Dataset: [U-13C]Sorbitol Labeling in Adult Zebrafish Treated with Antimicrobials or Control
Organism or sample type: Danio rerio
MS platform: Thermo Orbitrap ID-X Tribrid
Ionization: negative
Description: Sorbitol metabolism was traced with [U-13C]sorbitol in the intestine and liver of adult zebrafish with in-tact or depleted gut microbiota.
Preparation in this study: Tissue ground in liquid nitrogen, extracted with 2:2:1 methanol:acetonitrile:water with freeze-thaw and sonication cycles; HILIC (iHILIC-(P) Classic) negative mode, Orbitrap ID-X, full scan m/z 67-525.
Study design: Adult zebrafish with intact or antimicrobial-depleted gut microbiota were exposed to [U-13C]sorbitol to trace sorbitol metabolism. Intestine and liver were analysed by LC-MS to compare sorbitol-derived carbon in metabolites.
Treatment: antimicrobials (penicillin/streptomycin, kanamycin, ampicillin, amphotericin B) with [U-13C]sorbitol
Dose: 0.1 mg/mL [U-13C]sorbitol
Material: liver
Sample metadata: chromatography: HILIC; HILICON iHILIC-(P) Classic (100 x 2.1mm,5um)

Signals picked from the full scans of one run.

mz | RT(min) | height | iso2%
239.115 | 8.91 | 1.6e4 | -
175.026 | 8.91 | 5.7e3 | -
208.057 | 8.91 | 5.0e3 | -
155.002 | 8.92 | 1.1e5 | -
109.041 | 8.92 | 7.7e3 | -
141.020 | 8.92 | 7.1e3 | -
159.066 | 8.93 | 3.7e3 | -
308.099 | 8.94 | 1.1e5 | 1
146.046 | 8.94 | 6.7e4 | -
404.105 | 8.94 | 1.3e4 | -
402.134 | 8.94 | 5.2e3 | -
104.035 | 8.95 | 7.6e3 | -
226.998 | 8.96 | 5.6e3 | -
134.895 | 8.96 | 4.4e3 | -
226.996 | 8.97 | 1.0e4 | -
109.041 | 8.98 | 4.6e3 | -
113.000 | 8.98 | 3.5e3 | -
89.025 | 8.99 | 1.0e5 | -
254.016 | 8.99 | 4.0e4 | -
156.991 | 8.99 | 1.9e4 | -
320.093 | 9.00 | 1.0e5 | 1
342.074 | 9.00 | 3.7e3 | -
228.993 | 9.00 | 3.4e3 | -
270.103 | 9.01 | 3.3e3 | -
146.966 | 9.02 | 2.3e4 | -
120.038 | 9.02 | 1.8e4 | -
106.041 | 9.02 | 1.1e4 | -
121.031 | 9.02 | 4.3e3 | -
239.077 | 9.03 | 1.1e4 | -
113.036 | 9.04 | 9.9e4 | -
127.897 | 9.04 | 1.3e4 | -
174.077 | 9.05 | 3.8e3 | -
131.048 | 9.06 | 1.2e4 | -
114.936 | 9.07 | 6.8e4 | -
175.027 | 9.08 | 1.4e4 | -
120.039 | 9.09 | 1.2e4 | -
285.081 | 9.09 | 3.7e3 | -
114.020 | 9.10 | 6.1e4 | -
116.935 | 9.10 | 1.8e4 | -
78.959 | 9.10 | 1.5e4 | -
200.050 | 9.10 | 1.4e4 | -
174.017 | 9.10 | 5.4e3 | -
213.051 | 9.10 | 4.1e3 | -
214.048 | 9.10 | 3.8e3 | -
175.028 | 9.11 | 2.5e4 | -
213.049 | 9.11 | 6.4e3 | -
187.074 | 9.11 | 3.2e3 | -
131.049 | 9.13 | 1.5e4 | -
131.050 | 9.13 | 1.0e4 | -
95.025 | 9.13 | 9.1e3 | -
131.051 | 9.13 | 4.1e3 | -
329.061 | 9.13 | 3.8e3 | -
187.072 | 9.14 | 5.0e3 | -
87.009 | 9.15 | 4.4e4 | -
161.047 | 9.15 | 4.5e3 | -
260.002 | 9.15 | 3.9e3 | -
115.004 | 9.16 | 6.8e4 | -
147.031 | 9.16 | 4.2e3 | -
71.014 | 9.16 | 3.4e3 | -
200.051 | 9.17 | 3.5e3 | -
351.058 | 9.18 | 2.0e4 | -
175.032 | 9.18 | 6.4e3 | -
238.021 | 9.19 | 6.7e4 | -
211.001 | 9.20 | 3.9e3 | -
179.057 | 9.21 | 3.3e3 | -
125.900 | 9.22 | 1.1e5 | -
74.025 | 9.22 | 6.0e4 | -
112.052 | 9.22 | 4.7e3 | -
113.036 | 9.23 | 1.4e4 | -
78.959 | 9.25 | 1.1e5 | -
74.025 | 9.25 | 6.2e4 | -
195.051 | 9.25 | 2.3e4 | -
186.038 | 9.26 | 5.8e3 | -
143.035 | 9.26 | 5.3e3 | -
236.006 | 9.26 | 4.3e3 | -
142.020 | 9.27 | 1.6e4 | -
446.152 | 9.27 | 5.7e3 | -
288.120 | 9.27 | 5.0e3 | -
96.970 | 9.27 | 4.2e3 | -
161.046 | 9.29 | 6.8e4 | -
377.086 | 9.29 | 1.0e4 | -
221.066 | 9.29 | 6.2e3 | -
78.959 | 9.30 | 1.1e5 | -
401.131 | 9.30 | 7.5e4 | 3
404.105 | 9.30 | 2.6e4 | -
236.004 | 9.30 | 7.3e3 | -
228.993 | 9.30 | 3.9e3 | -
453.102 | 9.30 | 3.4e3 | -
89.025 | 9.31 | 1.1e5 | -
101.024 | 9.31 | 1.2e4 | -
105.039 | 9.31 | 3.6e3 | -
78.959 | 9.32 | 1.1e5 | -
254.016 | 9.32 | 8.0e4 | 2
162.982 | 9.32 | 4.4e4 | -
149.945 | 9.32 | 4.7e3 | -
101.061 | 9.32 | 4.1e3 | -
89.025 | 9.33 | 1.1e5 | -
83.025 | 9.33 | 2.6e4 | -
141.019 | 9.33 | 1.2e4 | -
112.052 | 9.33 | 1.2e4 | -
